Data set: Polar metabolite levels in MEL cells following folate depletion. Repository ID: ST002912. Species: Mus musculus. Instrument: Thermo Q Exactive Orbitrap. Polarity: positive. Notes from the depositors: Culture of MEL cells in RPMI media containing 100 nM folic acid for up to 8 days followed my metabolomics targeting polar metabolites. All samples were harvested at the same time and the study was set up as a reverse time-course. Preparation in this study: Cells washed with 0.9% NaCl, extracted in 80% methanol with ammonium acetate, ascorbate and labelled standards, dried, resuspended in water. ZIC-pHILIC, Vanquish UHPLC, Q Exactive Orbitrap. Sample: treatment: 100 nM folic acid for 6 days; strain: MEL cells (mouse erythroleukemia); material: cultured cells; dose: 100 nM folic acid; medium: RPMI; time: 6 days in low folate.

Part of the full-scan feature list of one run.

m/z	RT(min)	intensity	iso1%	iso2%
593.330	19.14	2.2e5	-	-
520.339	19.14	1.9e5	-	-
436.356	19.14	1.7e5	87	-
862.810	19.14	1.7e5	-	-
446.813	19.14	1.5e5	-	-
73.196	19.14	1.3e5	-	-
79.647	19.14	1.3e5	-	-
467.357	19.14	1.2e5	-	-
340.854	19.14	1.0e5	-	-
315.905	19.14	8.0e4	-	-
274.756	19.14	7.1e4	-	-
320.904	19.14	4.9e5	-	-
340.903	19.14	2.1e5	-	-
487.867	19.16	5.5e5	-	-
709.783	19.16	4.9e5	-	-
815.747	19.16	4.9e5	-	-
824.766	19.16	4.7e5	-	-
926.783	19.16	4.3e5	-	-
677.813	19.16	4.2e5	-	-
274.925	19.16	3.1e5	-	-
475.873	19.16	3.0e5	-	-
918.267	19.16	2.4e5	-	-
274.890	19.16	1.8e5	-	-
542.821	19.16	1.3e5	-	-
360.922	19.16	1.0e5	-	-
465.886	19.16	4.1e5	-	-
519.821	19.16	1.0e5	-	-
466.840	19.18	7.1e5	-	-
583.810	19.18	7.0e5	-	-
897.756	19.18	6.6e5	-	-
621.855	19.18	6.5e5	-	-
594.802	19.18	5.9e5	-	-
778.828	19.18	5.4e5	-	-
655.330	19.18	3.7e5	-	-
549.868	19.18	3.5e5	-	-
837.727	19.18	3.4e5	-	-
613.338	19.18	3.3e5	77	-
426.868	19.18	3.3e5	-	-
528.887	19.18	2.8e5	-	-
677.311	19.18	2.6e5	-	-
938.275	19.18	2.0e5	-	-
167.154	19.18	2.0e5	-	-
634.849	19.18	2.0e5	-	-
84.964	19.18	1.8e5	-	-
509.348	19.18	1.7e5	-	-
359.921	19.18	1.4e5	-	-
70.315	19.18	1.2e5	-	-
537.873	19.19	1.9e5	-	-
729.792	19.21	7.8e5	-	-
950.738	19.21	7.1e5	-	-
645.810	19.21	6.9e5	-	-
113.107	19.21	5.9e5	-	-
886.765	19.21	5.8e5	-	-
169.949	19.21	5.8e5	-	-
455.864	19.21	5.7e5	-	-
663.846	19.21	5.7e5	-	-
398.884	19.21	5.0e5	-	-
705.837	19.21	4.6e5	-	-
870.701	19.21	4.1e5	-	-
781.303	19.21	3.8e5	-	-
686.329	19.21	3.7e5	-	-
579.865	19.21	3.6e5	-	-
762.765	19.21	3.4e5	-	-
633.348	19.21	3.3e5	-	-
317.915	19.21	3.1e5	-	-
700.766	19.21	2.8e5	-	-
854.293	19.21	2.7e5	-	-
298.922	19.21	2.7e5	-	-
834.284	19.21	2.6e5	-	-
550.869	19.21	2.5e5	-	-
532.833	19.21	2.0e5	-	-
423.880	19.21	1.9e5	-	-
907.275	19.21	1.8e5	-	-
382.904	19.21	1.8e5	-	-
357.908	19.21	1.8e5	-	-
70.754	19.21	1.6e5	-	-
700.795	19.21	1.6e5	-	-
72.757	19.21	1.4e5	-	-
414.849	19.21	1.2e5	-	-
73.195	19.21	1.2e5	-	-
77.642	19.21	1.2e5	-	-
77.643	19.21	1.2e5	-	-
168.887	19.21	1.0e5	-	-
398.872	19.21	9.1e4	-	-
466.855	19.21	7.0e5	-	-
316.188	19.21	9.9e4	-	-
400.903	19.21	8.1e4	-	-
342.886	19.23	7.4e5	-	-
425.867	19.23	7.1e5	-	-
605.791	19.23	7.0e5	-	-
740.784	19.23	6.0e5	-	-
413.873	19.23	5.6e5	-	-
625.787	19.23	4.0e5	-	-
106.971	19.23	3.8e5	-	-
939.747	19.23	3.7e5	-	-
747.829	19.23	3.5e5	-	-
697.321	19.23	3.3e5	-	-
711.754	19.23	3.3e5	-	-
888.738	19.23	2.9e5	-	-
717.330	19.23	2.8e5	-	-
970.746	19.23	2.8e5	-	-
789.819	19.23	2.3e5	-	-
464.855	19.23	2.3e5	-	-
795.737	19.23	2.3e5	-	-
413.265	19.23	2.2e5	-	-
422.884	19.23	2.1e5	-	-
356.913	19.23	2.0e5	-	-
308.885	19.23	2.0e5	-	-
72.758	19.23	1.9e5	-	-
380.849	19.23	1.8e5	-	-
433.882	19.23	1.8e5	-	-
571.347	19.23	1.8e5	-	-
102.055	19.23	1.7e5	-	-
876.276	19.23	1.6e5	-	-
447.347	19.23	1.6e5	-	-
730.293	19.23	1.6e5	-	-
976.663	19.23	1.5e5	-	-
371.881	19.23	1.5e5	-	-
70.316	19.23	1.3e5	-	-
359.895	19.23	1.3e5	-	-
414.269	19.23	1.3e5	-	-
394.866	19.23	1.2e5	-	-
463.872	19.23	1.1e5	-	-
261.130	19.23	1.1e5	-	-
546.793	19.23	1.0e5	-	-
82.089	19.23	8.7e4	-	-
442.875	19.23	5.8e4	-	-
480.821	19.23	1.1e5	-	-
340.899	19.23	9.3e4	-	-
274.894	19.25	4.7e5	-	-
274.897	19.25	4.1e5	-	-
770.312	19.25	3.7e5	-	-
835.757	19.25	3.4e5	-	-
168.938	19.25	3.3e5	-	-
750.302	19.25	3.1e5	-	-
466.886	19.25	2.9e5	-	-
488.868	19.25	2.6e5	-	-
814.274	19.25	2.2e5	-	-
253.931	19.25	1.8e5	-	-
425.365	19.25	1.5e5	-	-
896.784	19.25	1.3e5	-	-
214.090	19.25	1.3e5	-	-
500.330	19.25	1.2e5	-	-
414.375	19.25	7.2e4	-	-
467.858	19.25	6.7e4	-	-
403.885	19.28	6.9e5	-	-
919.737	19.28	2.9e5	-	-
542.321	19.28	2.2e5	-	-
843.303	19.28	2.1e5	-	-
235.013	19.28	1.7e5	-	-
127.969	19.28	1.2e5	-	-
498.858	19.28	1.1e5	-	-
274.885	19.28	8.5e4	-	-
536.165	19.28	6.5e4	-	-
444.851	19.28	2.3e5	-	-
380.854	19.28	5.5e4	-	-
549.868	19.30	3.7e5	-	-
801.813	19.30	2.5e5	-	-
286.928	19.30	2.0e5	-	-
140.068	19.30	1.8e5	-	-
615.312	19.30	1.8e5	-	-
759.820	19.30	1.5e5	-	-
360.891	19.30	8.7e4	-	-
524.836	19.30	8.4e4	-	-
128.964	19.32	2.6e5	-	-
129.002	19.32	2.4e5	-	-
582.339	19.32	2.3e5	-	-
908.745	19.32	1.9e5	-	-
887.266	19.32	1.6e5	-	-
332.868	19.32	8.2e4	-	-
467.843	19.35	1.3e5	-	-
418.871	19.35	1.2e5	-	-
211.952	19.35	9.2e4	-	-
274.789	19.35	8.9e4	-	-
316.905	19.35	8.7e4	-	-
296.935	19.35	6.8e4	-	-
319.895	19.35	6.3e4	-	-
312.907	19.35	2.4e5	-	-
168.939	19.37	2.5e5	-	-
296.051	19.37	5.4e4	-	-
625.784	19.40	2.0e5	-	-
272.915	19.40	6.6e4	-	-
254.932	19.40	5.7e4	-	-
378.879	19.42	3.0e5	-	-
128.905	19.42	1.9e5	-	-
378.905	19.42	1.1e5	-	-
234.821	19.42	9.4e4	-	-
87.092	19.42	9.2e4	-	-
498.356	19.42	8.4e4	-	-
256.059	19.42	6.9e4	-	-
245.233	19.42	6.9e4	-	-
252.025	19.42	6.8e4	-	-
360.922	19.42	5.4e4	-	-
274.897	19.44	1.6e5	-	-
292.908	19.44	8.0e4	-	-
128.961	19.47	4.2e5	-	-
206.943	19.47	2.6e5	-	-
128.914	19.47	2.5e5	-	-
261.121	19.47	7.1e4	-	-
226.936	19.47	6.2e4	-	-
